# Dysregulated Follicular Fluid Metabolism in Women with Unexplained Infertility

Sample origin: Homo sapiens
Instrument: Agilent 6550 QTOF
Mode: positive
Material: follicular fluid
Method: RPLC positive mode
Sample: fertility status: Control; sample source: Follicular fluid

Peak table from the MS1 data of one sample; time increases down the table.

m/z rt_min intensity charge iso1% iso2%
154.129 22.06 4.5e2 - - -
148.039 22.07 1.3e3 - - -
161.068 22.07 7.9e2 - - -
241.046 22.07 6.3e2 - - -
238.098 22.07 5.4e2 - - -
252.798 22.07 4.8e2 - - -
149.941 22.07 4.6e2 - - -
191.102 22.07 4.3e2 - - -
201.071 22.13 1.3e3 - - -
239.012 22.13 7.1e2 - - -
215.055 22.13 6.7e2 - - -
345.021 22.13 4.3e2 - - -
173.047 22.14 1.4e3 - - -
211.083 22.14 6.4e2 - - -
199.048 22.14 5.5e2 - - -
241.953 22.14 4.4e2 - - -
145.999 22.14 4.1e2 - - -
128.070 22.16 1.4e3 - - -
102.126 22.16 5.0e2 - - -
205.081 22.16 4.9e2 - - -
118.024 22.16 4.6e2 - - -
161.011 22.16 4.5e2 - - -
120.089 22.21 9.8e2 - - -
199.088 22.21 8.2e2 - - -
235.069 22.21 4.7e2 - - -
147.982 22.21 4.3e2 - - -
263.232 22.21 4.1e2 - - -
159.065 22.22 6.7e2 - - -
259.040 22.22 5.9e2 - - -
101.032 22.22 5.6e2 - - -
111.009 22.22 5.5e2 - - -
201.001 22.22 5.0e2 - - -
175.993 22.22 4.2e2 - - -
131.048 22.24 5.6e2 - - -
101.059 22.24 4.6e2 - - -
267.077 22.26 6.0e2 - - -
135.965 22.26 5.9e2 - - -
164.045 22.26 5.9e2 - - -
231.050 22.26 5.0e2 - - -
205.044 22.26 4.7e2 - - -
146.978 22.26 4.2e2 - - -
420.655 22.27 4.6e2 - - -
300.827 22.27 4.3e2 - - -
158.016 22.33 5.2e2 - - -
126.060 22.33 5.1e2 - - -
126.090 22.33 5.0e2 - - -
418.658 22.33 4.0e2 - - -
146.993 22.35 1.1e3 - - -
143.068 22.35 6.2e2 - - -
203.048 22.35 6.2e2 - - -
173.011 22.36 8.7e2 - - -
198.050 22.36 4.1e2 - - -
153.058 22.41 8.2e2 - - -
101.993 22.41 6.1e2 - - -
200.998 22.41 5.3e2 - - -
178.105 22.41 4.7e2 - - -
224.996 22.41 4.2e2 - - -
171.054 22.43 7.6e2 - - -
203.045 22.43 5.6e2 - - -
197.076 22.43 5.4e2 - - -
141.100 22.43 5.3e2 - - -
230.097 22.43 4.1e2 - - -
237.061 22.44 5.6e2 - - -
164.050 22.44 4.6e2 - - -
219.094 22.44 4.1e2 - - -
243.103 22.44 4.1e2 - - -
181.081 22.48 8.3e2 - - -
136.038 22.48 6.2e2 - - -
203.078 22.48 4.7e2 - - -
155.068 22.53 5.7e2 - - -
111.982 22.53 5.6e2 - - -
255.156 22.53 4.9e2 - - -
101.058 22.53 4.3e2 - - -
285.054 22.53 4.1e2 - - -
161.995 22.53 4.1e2 - - -
120.087 22.55 8.8e2 - - -
165.052 22.55 8.7e2 - - -
194.008 22.55 5.5e2 - - -
132.900 22.55 5.3e2 - - -
206.099 22.55 5.2e2 - - -
240.049 22.55 5.2e2 - - -
236.067 22.55 4.6e2 - - -
133.969 22.58 9.3e2 - - -
259.054 22.58 7.1e2 - - -
201.096 22.58 4.8e2 - - -
119.988 22.58 4.3e2 - - -
149.130 22.58 4.2e2 - - -
103.053 22.58 4.1e2 - - -
146.058 22.60 1.0e3 - - -
199.087 22.60 1.0e3 - - -
148.041 22.60 7.3e2 - - -
144.058 22.60 6.1e2 - - -
126.089 22.60 4.5e2 - - -
115.958 22.60 4.2e2 - - -
317.238 22.64 5.8e2 - - -
219.112 22.64 4.6e2 - - -
187.105 22.64 4.5e2 - - -
204.886 22.64 4.4e2 - - -
297.238 22.64 4.2e2 - - -
128.057 22.66 1.4e3 - - -
225.145 22.66 6.2e2 - - -
102.126 22.66 4.9e2 - - -
135.969 22.66 4.6e2 - - -
275.978 22.66 4.3e2 - - -
128.071 22.71 1.1e3 - - -
161.069 22.71 6.8e2 - - -
197.115 22.71 5.2e2 - - -
106.064 22.71 4.3e2 - - -
126.054 22.74 7.1e2 - - -
143.068 22.74 5.0e2 - - -
281.091 22.74 4.6e2 - - -
235.093 22.74 4.4e2 - - -
108.047 22.78 1.5e3 - - -
145.999 22.78 4.2e2 - - -
221.021 22.79 5.4e2 - - -
275.005 22.83 4.6e2 - - -
175.113 22.83 4.3e2 - - -
213.072 22.85 4.8e2 - - -
128.067 22.90 9.7e2 - - -
181.082 22.90 6.1e2 - - -
259.049 22.92 8.5e2 - - -
